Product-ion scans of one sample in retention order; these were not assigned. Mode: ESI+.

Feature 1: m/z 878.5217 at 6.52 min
184.0747 -> 16.8
256.1252 -> 32.7
257.1324 -> 15.3
296.1984 -> 34.5
297.1956 -> 18.2
355.1993 -> 50.4
356.1947 -> 17.5
369.2144 -> 16.6
440.2590 -> 32.6
454.2651 -> 87.9
455.2720 -> 13.6
531.2930 -> 20.5
584.3245 -> 14.4
627.4221 -> 14.2
634.3883 -> 18.0
648.4087 -> 100.0
649.4084 -> 50.8
667.3719 -> 34.4
668.3655 -> 14.7
738.4243 -> 16.4
823.4688 -> 32.0
824.4772 -> 18.4

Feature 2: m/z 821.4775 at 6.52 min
114.0911 -> 8.4
142.0872 -> 10.8
149.0574 -> 6.9
169.0972 -> 19.0
184.0719 -> 17.1
184.9753 -> 6.5
258.1163 -> 6.7
268.1680 -> 26.1
271.1279 -> 100.0
272.1342 -> 19.2
305.9182 -> 6.6
324.2412 -> 7.3
326.2329 -> 7.2
341.2076 -> 10.6
353.2152 -> 25.9
366.2016 -> 7.0
368.2517 -> 6.7
370.1971 -> 12.8
384.2144 -> 71.0
385.2133 -> 26.8
469.2646 -> 21.5
470.2536 -> 7.0

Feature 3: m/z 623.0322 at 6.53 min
211.1438 -> 4.8
287.9464 -> 4.4
289.9431 -> 7.8
290.9291 -> 4.5
324.2293 -> 5.7
331.9544 -> 11.4
333.9492 -> 4.2
351.9619 -> 7.9
353.9540 -> 5.1
393.9702 -> 21.7
395.9663 -> 4.1
413.9774 -> 17.9
415.9710 -> 13.8
455.9872 -> 21.0
457.9861 -> 7.5
475.9935 -> 25.4
477.9878 -> 42.4
478.9877 -> 5.1
540.0059 -> 100.0
541.0084 -> 13.4
558.0148 -> 32.3
623.0322 -> 86.8

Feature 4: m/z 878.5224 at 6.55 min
184.0737 -> 63.1
246.1841 -> 18.1
256.1302 -> 34.9
296.1870 -> 26.5
355.1965 -> 52.5
369.2157 -> 22.5
381.2502 -> 36.9
440.2542 -> 33.0
454.2643 -> 100.0
455.2641 -> 20.1
509.3105 -> 17.5
531.2920 -> 18.4
582.3282 -> 24.7
626.4313 -> 29.5
627.4225 -> 18.2
634.3846 -> 30.7
648.4043 -> 58.5
649.4099 -> 32.3
667.3795 -> 43.4
668.3819 -> 19.5
681.3949 -> 22.4
837.4890 -> 16.6

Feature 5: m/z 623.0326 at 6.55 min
269.9372 -> 4.9
287.9479 -> 5.0
289.9429 -> 8.5
290.9261 -> 4.8
331.9522 -> 14.5
333.9477 -> 4.8
351.9593 -> 11.0
353.9549 -> 5.2
373.9627 -> 4.7
393.9709 -> 30.9
395.9639 -> 4.4
413.9762 -> 13.7
415.9714 -> 16.2
455.9863 -> 21.5
457.9839 -> 7.0
475.9932 -> 24.0
477.9890 -> 40.1
478.9889 -> 4.7
540.0061 -> 100.0
541.0092 -> 14.1
558.0163 -> 35.6
623.0312 -> 90.8

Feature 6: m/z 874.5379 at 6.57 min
256.1271 -> 16.0
296.1941 -> 17.5
327.2037 -> 7.7
355.1973 -> 64.1
356.2024 -> 13.1
381.2494 -> 33.5
382.2528 -> 7.8
442.2646 -> 17.3
454.2651 -> 100.0
455.2661 -> 32.5
509.3086 -> 12.5
582.3244 -> 10.3
626.4243 -> 77.2
627.4244 -> 31.9
648.4073 -> 7.0
666.4158 -> 10.4
669.3953 -> 12.6
681.3910 -> 50.1
682.3991 -> 23.1
752.4305 -> 13.6
837.4854 -> 16.8
838.4866 -> 8.1

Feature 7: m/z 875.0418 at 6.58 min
256.1277 -> 30.7
296.1961 -> 20.3
327.2050 -> 6.4
355.1964 -> 66.9
356.2007 -> 14.5
357.2099 -> 7.4
381.2492 -> 29.5
442.2649 -> 16.3
454.2654 -> 100.0
455.2672 -> 24.1
456.2707 -> 6.3
509.3061 -> 17.6
582.3246 -> 13.5
626.4236 -> 66.0
627.4257 -> 24.7
648.4020 -> 7.3
669.3961 -> 10.3
681.3946 -> 39.8
682.3982 -> 15.6
752.4303 -> 12.5
837.4821 -> 16.2
838.4892 -> 6.7

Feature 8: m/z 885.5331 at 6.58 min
211.1460 -> 8.1
229.1561 -> 9.5
246.1804 -> 17.3
256.1322 -> 19.8
296.1992 -> 27.2
299.1646 -> 8.1
355.1965 -> 62.4
356.2000 -> 10.6
381.2482 -> 11.7
454.2651 -> 100.0
455.2694 -> 22.8
531.2898 -> 14.9
582.3131 -> 8.0
582.3409 -> 10.7
648.4069 -> 75.6
649.4032 -> 19.7
650.4063 -> 9.2
681.3943 -> 45.5
682.3914 -> 11.2
752.4382 -> 15.8
837.4761 -> 14.9
882.0336 -> 10.0

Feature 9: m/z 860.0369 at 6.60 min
228.1322 -> 19.8
256.1293 -> 35.0
283.0177 -> 17.2
296.1961 -> 46.4
355.1983 -> 99.8
381.2490 -> 52.4
382.2460 -> 24.9
440.2501 -> 63.7
441.2572 -> 14.3
454.2654 -> 93.8
455.2628 -> 19.1
509.3095 -> 26.7
565.3770 -> 13.9
582.3196 -> 16.3
626.4237 -> 100.0
627.4302 -> 34.1
650.4124 -> 14.2
667.3812 -> 61.9
668.3763 -> 22.5
681.3940 -> 14.2
738.4086 -> 27.8
823.4664 -> 27.2

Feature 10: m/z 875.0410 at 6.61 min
229.1541 -> 18.5
256.1286 -> 56.2
296.2007 -> 24.9
327.2092 -> 14.7
355.1910 -> 48.1
369.2097 -> 19.7
381.2497 -> 27.4
382.2579 -> 14.9
426.2657 -> 16.1
442.2637 -> 16.2
454.2626 -> 100.0
455.2683 -> 33.1
468.2718 -> 18.6
509.3061 -> 28.8
582.3315 -> 28.9
626.4263 -> 62.5
627.4299 -> 25.0
648.4053 -> 24.5
649.4109 -> 16.0
669.3905 -> 27.1
681.3863 -> 37.4
838.4880 -> 14.2

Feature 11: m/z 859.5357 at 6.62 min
184.0741 -> 18.6
256.1316 -> 33.6
283.0189 -> 34.4
296.1973 -> 35.4
355.1960 -> 84.3
356.2029 -> 23.1
381.2515 -> 52.2
426.2609 -> 28.5
427.2740 -> 14.5
440.2566 -> 29.0
454.2664 -> 100.0
455.2722 -> 28.2
509.3100 -> 31.5
554.3405 -> 12.6
565.3713 -> 13.6
626.4239 -> 92.6
627.4252 -> 33.6
639.3807 -> 15.0
650.4336 -> 15.5
667.3784 -> 31.0
738.4195 -> 25.3
823.4677 -> 25.3

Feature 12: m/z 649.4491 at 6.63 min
178.0109 -> 1.6
179.0734 -> 1.7
188.1157 -> 1.9
234.1783 -> 1.3
270.0586 -> 1.5
307.1055 -> 1.5
308.0728 -> 1.4
312.2921 -> 1.3
314.2856 -> 1.6
333.1706 -> 1.4
351.9678 -> 1.4
374.9794 -> 1.5
383.1155 -> 1.3
447.2401 -> 1.4
531.3236 -> 1.5
547.3444 -> 1.4
600.2905 -> 1.3
622.0385 -> 2.0
647.0645 -> 1.6
647.3691 -> 1.7
649.4543 -> 100.0

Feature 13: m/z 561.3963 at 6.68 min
175.1106 -> 2.6
179.0651 -> 2.3
190.1177 -> 2.4
227.1830 -> 2.3
228.1089 -> 3.7
350.1779 -> 2.6
354.2458 -> 2.6
389.2390 -> 2.6
393.2807 -> 2.4
419.2949 -> 2.4
427.0680 -> 3.1
448.2394 -> 3.4
481.7986 -> 3.9
561.3961 -> 100.0

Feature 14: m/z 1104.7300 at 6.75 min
124.0510 -> 6.4
245.1218 -> 5.4
259.2128 -> 7.0
300.3008 -> 7.6
313.1884 -> 6.7
315.1653 -> 6.1
353.2484 -> 6.4
369.2432 -> 7.3
370.2191 -> 5.9
407.2547 -> 5.4
439.2378 -> 7.6
483.3049 -> 8.8
646.6151 -> 5.4
664.6241 -> 8.8
665.6327 -> 7.1
680.6168 -> 7.1
682.6340 -> 100.0
683.6381 -> 57.7
684.6414 -> 10.6
720.4183 -> 5.6
903.5383 -> 7.8
942.6592 -> 6.9

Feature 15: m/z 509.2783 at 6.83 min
105.0717 -> 6.2
137.0863 -> 3.8
159.1155 -> 6.2
245.0582 -> 4.3
257.1000 -> 3.8
284.3288 -> 6.2
291.0452 -> 4.6
371.7916 -> 4.3
377.3172 -> 4.0
426.8372 -> 6.8
451.0657 -> 4.1
453.2141 -> 15.6
454.2156 -> 6.2
455.2095 -> 3.4
470.3342 -> 4.1
470.8835 -> 3.6
481.3260 -> 3.7
509.2755 -> 100.0

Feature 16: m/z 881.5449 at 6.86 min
184.0748 -> 11.3
199.1104 -> 15.9
270.1438 -> 47.1
271.1429 -> 12.5
296.1932 -> 23.2
369.2136 -> 78.6
370.2094 -> 21.1
371.2281 -> 15.1
381.2536 -> 19.0
442.2664 -> 22.9
454.2588 -> 12.7
468.2820 -> 100.0
469.2822 -> 46.7
509.3057 -> 16.9
626.4184 -> 61.8
627.4145 -> 28.1
695.4061 -> 38.9
696.4008 -> 12.1
697.3948 -> 17.7
766.4393 -> 22.7
794.4794 -> 14.5
851.5078 -> 15.1

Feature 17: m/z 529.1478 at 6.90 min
109.1021 -> 4.0
397.0899 -> 5.2
412.0937 -> 4.6
413.1007 -> 28.1
414.1029 -> 8.8
423.0936 -> 8.3
429.1030 -> 4.4
439.1227 -> 25.1
440.1231 -> 10.2
441.1026 -> 17.2
456.1187 -> 9.7
457.1263 -> 100.0
458.1335 -> 25.4
459.1342 -> 4.1
467.1151 -> 12.5
485.1225 -> 83.9
486.1259 -> 25.8
487.1275 -> 8.2
529.1462 -> 53.1

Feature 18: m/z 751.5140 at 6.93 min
133.0820 -> 2.6
145.0518 -> 8.9
151.1513 -> 2.9
184.0762 -> 5.3
184.1648 -> 4.5
187.0536 -> 2.7
204.0565 -> 2.8
257.1012 -> 3.0
261.0424 -> 3.3
266.8794 -> 2.7
302.1899 -> 3.8
311.2905 -> 3.2
337.1515 -> 3.4
349.2141 -> 3.1
352.2089 -> 2.6
368.3575 -> 13.3
369.3488 -> 4.2
377.2634 -> 6.7
450.4224 -> 2.7
490.1889 -> 2.8
609.3425 -> 2.7
751.5191 -> 100.0

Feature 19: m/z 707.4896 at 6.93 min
130.0769 -> 2.1
135.0821 -> 1.4
177.1263 -> 1.3
184.0728 -> 1.6
189.1276 -> 1.4
257.9615 -> 1.1
283.0653 -> 1.2
284.0776 -> 1.3
320.2121 -> 1.2
320.9159 -> 1.4
341.3257 -> 1.2
349.2236 -> 1.3
349.2627 -> 1.1
351.1229 -> 1.3
355.0996 -> 1.2
372.1928 -> 1.2
471.0210 -> 1.2
545.1210 -> 1.2
549.3203 -> 1.8
678.3361 -> 1.3
704.3994 -> 1.2
707.4901 -> 100.0

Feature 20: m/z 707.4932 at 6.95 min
184.0715 -> 3.0
195.1039 -> 1.9
217.0505 -> 1.8
219.0576 -> 1.8
242.0734 -> 1.8
242.1349 -> 1.8
247.0846 -> 2.1
263.1934 -> 2.8
284.1766 -> 2.2
312.2882 -> 1.8
346.1284 -> 2.4
353.2273 -> 2.4
365.1891 -> 2.0
376.3250 -> 2.0
377.2635 -> 3.4
407.1866 -> 2.5
511.2249 -> 2.0
515.3124 -> 2.1
571.3390 -> 2.2
649.4085 -> 1.8
649.4825 -> 2.0
707.4941 -> 100.0

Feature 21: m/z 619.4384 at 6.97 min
269.9370 -> 4.2
287.9458 -> 4.1
289.9437 -> 5.8
290.9267 -> 4.3
331.9520 -> 8.0
351.9580 -> 5.8
353.9530 -> 4.2
393.9707 -> 21.0
395.9662 -> 4.1
413.9773 -> 14.7
415.9703 -> 8.6
455.9877 -> 23.7
457.9821 -> 4.3
475.9911 -> 18.6
477.9875 -> 33.0
478.9908 -> 3.9
540.0057 -> 85.2
541.0109 -> 9.5
558.0155 -> 25.7
619.4402 -> 100.0

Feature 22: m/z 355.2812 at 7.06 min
123.1226 -> 1.3
258.1674 -> 1.7
296.3270 -> 8.4
297.3328 -> 3.0
311.2968 -> 3.2
338.3183 -> 1.0
338.3741 -> 23.1
339.3916 -> 2.6
355.2811 -> 100.0

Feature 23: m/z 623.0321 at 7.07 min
269.9363 -> 5.6
287.9448 -> 4.4
289.9429 -> 5.4
291.9356 -> 4.4
329.9599 -> 4.4
331.9533 -> 8.5
351.9594 -> 7.1
353.9563 -> 4.2
373.9673 -> 4.1
393.9684 -> 18.6
413.9765 -> 11.6
415.9735 -> 13.0
455.9870 -> 18.6
457.9839 -> 6.9
475.9926 -> 20.1
477.9893 -> 37.0
478.9948 -> 6.0
540.0060 -> 100.0
541.0099 -> 10.4
558.0177 -> 32.1
623.0327 -> 90.0

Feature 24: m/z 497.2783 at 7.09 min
136.0920 -> 3.2
137.0689 -> 3.0
184.0757 -> 2.5
233.1968 -> 3.0
249.1927 -> 2.5
309.1155 -> 2.8
369.1614 -> 3.1
395.2129 -> 4.1
408.4125 -> 2.5
435.3042 -> 2.6
441.2196 -> 24.5
442.2216 -> 9.4
479.2990 -> 2.5
494.5719 -> 3.8
495.2583 -> 3.0
495.5655 -> 6.0
497.2783 -> 100.0

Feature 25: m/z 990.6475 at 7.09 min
186.0868 -> 3.4
195.0930 -> 3.5
196.1460 -> 4.0
204.0802 -> 4.5
240.0968 -> 4.0
242.1617 -> 3.8
244.1522 -> 4.1
245.2284 -> 3.4
286.9909 -> 3.9
334.2283 -> 3.6
352.3404 -> 3.7
356.1917 -> 3.4
371.2049 -> 3.4
468.3064 -> 3.7
519.1898 -> 7.7
519.2636 -> 20.9
520.2627 -> 9.3
545.0421 -> 4.1
744.4944 -> 10.3
745.5178 -> 6.1
900.5848 -> 4.1
990.6533 -> 100.0

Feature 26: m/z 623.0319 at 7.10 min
287.9450 -> 5.7
289.9445 -> 9.1
291.9412 -> 4.8
329.9569 -> 5.0
331.9537 -> 12.7
351.9603 -> 8.9
353.9515 -> 7.0
373.9642 -> 5.2
393.9702 -> 21.1
395.9675 -> 5.1
413.9779 -> 14.6
415.9717 -> 12.0
455.9889 -> 20.6
457.9852 -> 5.8
475.9926 -> 24.7
477.9895 -> 40.3
478.9820 -> 4.8
540.0060 -> 100.0
541.0081 -> 9.6
558.0160 -> 31.3
559.0201 -> 4.5
623.0322 -> 92.4

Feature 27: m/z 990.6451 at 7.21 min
156.0280 -> 6.0
159.1296 -> 4.7
169.0604 -> 3.3
209.0283 -> 3.2
234.0735 -> 3.3
235.1439 -> 3.4
262.2423 -> 3.4
294.1317 -> 3.2
309.1229 -> 3.5
377.3158 -> 7.3
505.3254 -> 3.4
531.2842 -> 3.5
551.3747 -> 3.3
553.1626 -> 3.3
611.8686 -> 3.9
617.3227 -> 3.4
639.4233 -> 4.0
657.3771 -> 4.1
744.5046 -> 7.5
915.5187 -> 3.4
930.6395 -> 5.3
990.6515 -> 100.0

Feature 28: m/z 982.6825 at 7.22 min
213.1973 -> 12.6
255.1697 -> 29.2
270.2142 -> 15.0
286.2358 -> 5.8
340.2587 -> 43.0
341.2646 -> 9.7
346.2590 -> 19.6
347.2589 -> 4.3
368.2528 -> 98.9
369.2562 -> 22.7
370.2586 -> 4.8
439.3253 -> 8.5
459.3433 -> 7.8
467.3212 -> 100.0
468.3250 -> 23.5
516.3677 -> 7.0
524.3442 -> 78.1
525.3417 -> 25.4
526.3487 -> 5.4
637.4255 -> 24.7
638.4350 -> 6.9
736.5296 -> 5.6

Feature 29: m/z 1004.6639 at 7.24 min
106.9672 -> 1.1
205.1226 -> 1.1
213.1955 -> 0.9
235.1345 -> 1.5
251.0742 -> 1.0
307.1706 -> 1.1
311.1450 -> 1.1
318.0091 -> 1.1
327.1063 -> 1.2
392.1360 -> 1.2
438.2282 -> 1.9
451.3144 -> 0.9
501.3138 -> 1.2
740.5142 -> 1.0
758.5145 -> 6.7
759.5187 -> 5.1
821.1156 -> 1.0
895.5001 -> 1.0
944.6444 -> 2.9
945.6547 -> 1.8
1002.6666 -> 1.3
1004.6638 -> 100.0

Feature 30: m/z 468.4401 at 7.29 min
102.0937 -> 17.1
123.1185 -> 5.2
311.2930 -> 71.8
312.2983 -> 14.5
328.3200 -> 10.7
368.3506 -> 100.0
369.3547 -> 22.7
468.4402 -> 30.1

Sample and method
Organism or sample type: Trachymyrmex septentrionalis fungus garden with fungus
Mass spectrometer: maXis
Method: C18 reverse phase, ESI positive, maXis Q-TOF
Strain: JKS1884
Material: fungus garden
Extract: dichloromethane-methanol 2:1
Data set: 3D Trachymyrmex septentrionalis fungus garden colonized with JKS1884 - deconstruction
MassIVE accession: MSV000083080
